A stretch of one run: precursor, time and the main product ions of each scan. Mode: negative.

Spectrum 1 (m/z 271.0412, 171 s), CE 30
{"MZ": [97.041, 166.063, 200.050, 201.073, 202.079, 203.086],
 "y": [7, 5, 6, 4, 100, 57]}

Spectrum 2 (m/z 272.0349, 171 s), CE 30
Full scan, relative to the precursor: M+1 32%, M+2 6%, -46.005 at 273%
{"MZ": [97.041, 154.063, 166.063, 200.050, 201.072, 202.079, 203.086],
 "y": [9, 4, 6, 14, 4, 100, 50]}

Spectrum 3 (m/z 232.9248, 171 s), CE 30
{"MZ": [79.981, 202.055, 202.079, 203.086, 214.915, 232.925],
 "y": [4, 7, 100, 46, 15, 27]}

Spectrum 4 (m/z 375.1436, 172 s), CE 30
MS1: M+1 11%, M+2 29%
{"MZ": [78.959, 197.094, 202.079, 203.086, 226.997, 339.167],
 "y": [4, 4, 100, 47, 10, 5]}

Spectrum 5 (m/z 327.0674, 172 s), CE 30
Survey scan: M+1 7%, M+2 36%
{"MZ": [202.055, 202.079, 203.086],
 "y": [5, 100, 45]}

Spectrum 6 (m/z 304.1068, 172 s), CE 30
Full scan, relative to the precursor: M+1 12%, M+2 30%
{"MZ": [202.079, 202.102, 203.086, 268.132],
 "y": [100, 6, 57, 4]}

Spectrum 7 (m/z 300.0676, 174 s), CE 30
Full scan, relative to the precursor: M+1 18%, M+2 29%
{"MZ": [78.959, 87.973, 96.960, 128.902, 138.971, 198.991, 202.055, 202.079, 203.086],
 "y": [22, 4, 9, 4, 6, 23, 6, 100, 48]}

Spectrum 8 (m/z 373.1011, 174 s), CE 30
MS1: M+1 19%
{"MZ": [202.079, 203.086],
 "y": [100, 47]}

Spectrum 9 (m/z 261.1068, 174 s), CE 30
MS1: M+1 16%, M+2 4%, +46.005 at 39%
{"MZ": [98.025, 138.050, 143.065, 166.062, 202.079, 202.102, 203.086, 227.119],
 "y": [10, 4, 6, 5, 100, 6, 49, 4]}

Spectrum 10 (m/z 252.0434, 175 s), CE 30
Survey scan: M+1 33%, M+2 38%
{"MZ": [57.976, 125.016, 151.032, 152.027, 202.079, 203.085],
 "y": [5, 37, 5, 30, 100, 52]}

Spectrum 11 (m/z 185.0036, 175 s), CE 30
{"MZ": [41.999, 97.066, 98.026, 113.061, 135.945],
 "y": [26, 33, 18, 17, 100]}

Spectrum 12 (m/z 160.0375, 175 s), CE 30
{"MZ": [66.010, 118.016, 123.902, 125.900, 133.027, 142.042, 145.027, 160.038],
 "y": [22, 17, 47, 100, 78, 6, 12, 41]}

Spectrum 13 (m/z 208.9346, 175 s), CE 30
{"MZ": [201.071, 202.079, 203.086],
 "y": [5, 100, 51]}

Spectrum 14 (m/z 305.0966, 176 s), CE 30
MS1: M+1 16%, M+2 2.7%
{"MZ": [143.065, 202.079, 202.102, 203.086, 227.120, 228.123],
 "y": [4, 100, 5, 47, 16, 6]}

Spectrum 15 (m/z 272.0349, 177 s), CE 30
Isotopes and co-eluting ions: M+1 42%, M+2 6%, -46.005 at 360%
{"MZ": [97.041, 154.063, 166.062, 200.050, 202.079, 203.086],
 "y": [12, 5, 4, 10, 100, 50]}

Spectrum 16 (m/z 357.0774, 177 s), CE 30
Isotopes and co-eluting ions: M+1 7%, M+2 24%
{"MZ": [75.009, 142.973, 149.048, 202.055, 202.079, 203.086],
 "y": [6, 6, 5, 6, 100, 53]}

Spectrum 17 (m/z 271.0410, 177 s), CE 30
{"MZ": [87.020, 97.041, 200.050, 202.079, 202.102, 203.086, 225.223],
 "y": [9, 4, 7, 100, 6, 52, 5]}

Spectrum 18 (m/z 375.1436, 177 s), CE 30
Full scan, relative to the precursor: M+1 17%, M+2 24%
{"MZ": [201.071, 202.079, 203.086, 226.997, 339.168],
 "y": [5, 100, 54, 12, 7]}

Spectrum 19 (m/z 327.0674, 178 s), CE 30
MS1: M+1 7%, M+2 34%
{"MZ": [202.055, 202.079, 202.102, 203.086],
 "y": [6, 100, 6, 45]}

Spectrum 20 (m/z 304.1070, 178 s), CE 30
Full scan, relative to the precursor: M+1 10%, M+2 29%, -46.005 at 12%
{"MZ": [201.073, 202.079, 203.086, 227.119, 268.130],
 "y": [4, 100, 60, 7, 7]}

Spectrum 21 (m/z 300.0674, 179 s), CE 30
{"MZ": [78.959, 96.961, 198.992, 201.070, 202.055, 202.079, 203.086],
 "y": [10, 8, 21, 4, 6, 100, 47]}

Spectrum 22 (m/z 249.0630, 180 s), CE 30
{"MZ": [80.965, 135.031, 202.079, 203.087, 249.063],
 "y": [12, 64, 100, 46, 6]}

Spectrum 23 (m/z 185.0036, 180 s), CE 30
{"MZ": [41.998, 80.915, 89.041, 97.066, 114.959, 135.946, 168.065],
 "y": [51, 33, 37, 100, 81, 77, 49]}

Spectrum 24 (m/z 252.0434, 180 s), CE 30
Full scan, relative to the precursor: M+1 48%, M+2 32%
{"MZ": [57.976, 125.016, 152.027, 202.055, 202.079, 203.086],
 "y": [4, 27, 17, 6, 100, 48]}

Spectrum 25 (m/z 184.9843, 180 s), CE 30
{"MZ": [41.999, 85.041, 97.066, 98.025, 113.061, 114.958, 124.077, 135.945, 155.891, 168.067],
 "y": [87, 80, 88, 58, 60, 100, 66, 77, 78, 52]}

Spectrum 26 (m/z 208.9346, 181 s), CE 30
{"MZ": [202.079, 203.086],
 "y": [100, 52]}

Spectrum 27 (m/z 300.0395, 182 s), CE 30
{"MZ": [78.959, 96.960, 198.991, 201.072, 202.079, 202.102, 203.086, 300.040],
 "y": [34, 5, 15, 4, 100, 5, 49, 25]}

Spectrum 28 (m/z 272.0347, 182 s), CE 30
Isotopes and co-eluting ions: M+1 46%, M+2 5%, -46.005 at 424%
{"MZ": [97.040, 166.063, 200.051, 202.079, 202.102, 203.086],
 "y": [6, 4, 10, 100, 6, 59]}

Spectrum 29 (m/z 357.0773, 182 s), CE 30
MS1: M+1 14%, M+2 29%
{"MZ": [202.079, 203.086],
 "y": [100, 58]}

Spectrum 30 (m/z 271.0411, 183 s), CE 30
{"MZ": [200.050, 202.079, 203.086],
 "y": [4, 100, 54]}

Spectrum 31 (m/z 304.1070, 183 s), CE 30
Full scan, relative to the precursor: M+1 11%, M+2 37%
{"MZ": [113.036, 180.078, 202.079, 202.102, 203.086],
 "y": [5, 5, 100, 6, 49]}

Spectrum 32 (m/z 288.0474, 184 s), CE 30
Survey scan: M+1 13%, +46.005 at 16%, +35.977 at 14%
{"MZ": [61.988, 202.079, 203.086, 232.925, 233.925],
 "y": [100, 82, 43, 16, 7]}

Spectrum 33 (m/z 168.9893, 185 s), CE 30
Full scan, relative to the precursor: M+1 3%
{"MZ": [41.999, 85.041, 96.961, 108.046, 132.868, 134.865, 151.051, 168.989],
 "y": [8, 7, 6, 4, 38, 100, 5, 18]}

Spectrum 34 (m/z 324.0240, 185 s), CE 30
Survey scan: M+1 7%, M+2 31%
{"MZ": [61.988, 202.079, 203.087],
 "y": [25, 100, 49]}

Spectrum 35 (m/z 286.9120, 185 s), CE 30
{"MZ": [61.988, 78.959, 202.055, 202.079, 203.086, 232.925, 233.925],
 "y": [76, 8, 6, 100, 43, 66, 6]}

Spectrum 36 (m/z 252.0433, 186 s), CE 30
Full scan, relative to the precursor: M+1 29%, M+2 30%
{"MZ": [125.016, 152.027, 202.079, 203.086],
 "y": [39, 30, 100, 44]}

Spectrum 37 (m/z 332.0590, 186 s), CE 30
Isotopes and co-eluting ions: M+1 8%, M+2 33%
{"MZ": [134.936, 201.071, 202.079, 203.086],
 "y": [4, 5, 100, 56]}

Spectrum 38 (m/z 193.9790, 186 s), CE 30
{"MZ": [70.946, 85.041, 87.973, 97.041, 113.036, 151.052, 166.063],
 "y": [100, 39, 82, 38, 31, 26, 43]}

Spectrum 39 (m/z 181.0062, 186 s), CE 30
{"MZ": [81.073, 99.968, 112.930, 124.062],
 "y": [94, 99, 100, 96]}

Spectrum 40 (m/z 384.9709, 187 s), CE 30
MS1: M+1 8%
{"MZ": [168.989, 169.993, 201.070, 202.055, 202.079, 203.086],
 "y": [74, 7, 4, 6, 100, 48]}

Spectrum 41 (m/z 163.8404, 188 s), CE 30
{"MZ": [52.964, 66.010, 93.021, 93.035, 118.993, 125.900, 127.898, 135.043, 163.840],
 "y": [15, 40, 24, 22, 45, 37, 24, 27, 100]}

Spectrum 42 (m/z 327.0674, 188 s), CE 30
{"MZ": [202.079, 202.102, 203.086],
 "y": [100, 5, 57]}

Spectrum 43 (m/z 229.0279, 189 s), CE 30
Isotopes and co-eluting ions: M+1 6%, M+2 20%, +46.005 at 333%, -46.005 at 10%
{"MZ": [59.014, 70.030, 127.013, 128.017, 139.013, 183.003, 184.006, 202.079, 203.086, 229.028],
 "y": [6, 5, 73, 9, 5, 28, 5, 100, 41, 5]}

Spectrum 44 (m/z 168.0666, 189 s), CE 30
{"MZ": [132.868],
 "y": [100]}

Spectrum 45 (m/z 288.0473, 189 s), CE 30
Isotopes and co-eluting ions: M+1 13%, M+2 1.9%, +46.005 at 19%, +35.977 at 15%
{"MZ": [61.988, 202.079, 203.086, 232.925, 233.924, 234.922],
 "y": [35, 100, 46, 25, 8, 7]}

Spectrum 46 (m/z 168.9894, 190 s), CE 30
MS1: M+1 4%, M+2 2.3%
{"MZ": [41.998, 85.041, 108.046, 132.868, 134.865, 151.051, 168.989],
 "y": [5, 4, 4, 40, 100, 6, 26]}

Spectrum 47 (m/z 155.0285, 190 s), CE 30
{"MZ": [70.030, 74.007, 155.027],
 "y": [15, 100, 14]}

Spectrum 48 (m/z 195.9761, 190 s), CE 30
{"MZ": [65.999, 70.946, 72.943, 87.972, 89.970, 124.040, 125.017, 137.987, 151.051],
 "y": [63, 59, 59, 35, 62, 34, 40, 44, 100]}

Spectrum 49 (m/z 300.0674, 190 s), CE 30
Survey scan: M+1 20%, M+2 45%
{"MZ": [78.959, 198.991, 202.079, 202.102, 203.086],
 "y": [9, 5, 100, 5, 44]}

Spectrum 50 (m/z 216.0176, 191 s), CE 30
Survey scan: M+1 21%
{"MZ": [129.020, 202.055, 202.079, 203.086],
 "y": [11, 6, 100, 45]}

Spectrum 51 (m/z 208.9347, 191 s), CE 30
{"MZ": [84.991, 202.079, 202.102, 203.087],
 "y": [4, 100, 5, 48]}

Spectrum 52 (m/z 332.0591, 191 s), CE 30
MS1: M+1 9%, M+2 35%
{"MZ": [202.055, 202.079, 202.102, 203.086],
 "y": [6, 100, 6, 49]}

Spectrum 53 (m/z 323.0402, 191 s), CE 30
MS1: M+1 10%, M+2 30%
{"MZ": [61.988, 113.036, 180.078, 202.079, 203.086, 224.068],
 "y": [53, 6, 8, 100, 46, 11]}

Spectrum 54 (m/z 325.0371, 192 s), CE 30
{"MZ": [61.988, 202.055, 202.079, 202.977, 203.087],
 "y": [18, 4, 100, 4, 48]}

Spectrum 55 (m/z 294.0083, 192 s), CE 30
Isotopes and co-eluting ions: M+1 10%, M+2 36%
{"MZ": [202.079, 202.102, 203.086, 221.155, 236.106],
 "y": [100, 6, 57, 13, 9]}

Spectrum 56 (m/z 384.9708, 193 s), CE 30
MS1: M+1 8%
{"MZ": [168.989, 169.993, 202.055, 202.079, 202.102, 203.087],
 "y": [91, 6, 6, 100, 6, 57]}

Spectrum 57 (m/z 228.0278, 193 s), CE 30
{"MZ": [127.014, 202.079, 203.086],
 "y": [11, 100, 50]}

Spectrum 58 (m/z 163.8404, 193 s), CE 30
{"MZ": [66.010, 118.993, 135.043, 163.840],
 "y": [37, 59, 23, 100]}

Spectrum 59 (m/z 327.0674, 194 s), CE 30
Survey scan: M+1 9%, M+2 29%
{"MZ": [202.079, 203.086],
 "y": [100, 44]}

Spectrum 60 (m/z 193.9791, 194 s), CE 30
{"MZ": [70.946, 87.973, 97.041, 151.051],
 "y": [100, 89, 32, 54]}

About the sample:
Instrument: Thermo Orbitrap Exploris 120
Study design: Untargeted metabolomics of wild-type and CRISPR TIGAR-knockout HT-29 Cl.16E goblet-like colon cells grown in bicarbonate-free DMEM with dialyzed serum. The design compares knockout with wild type, three biological replicates each, to see effects on the pentose phosphate pathway.
Run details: run type: pooled QC; material: Tumor cells; chromatography: HILIC; ACQUITY UPLC BEH Amide (150 x 2.1 mm, 1.7 μm)
Dataset: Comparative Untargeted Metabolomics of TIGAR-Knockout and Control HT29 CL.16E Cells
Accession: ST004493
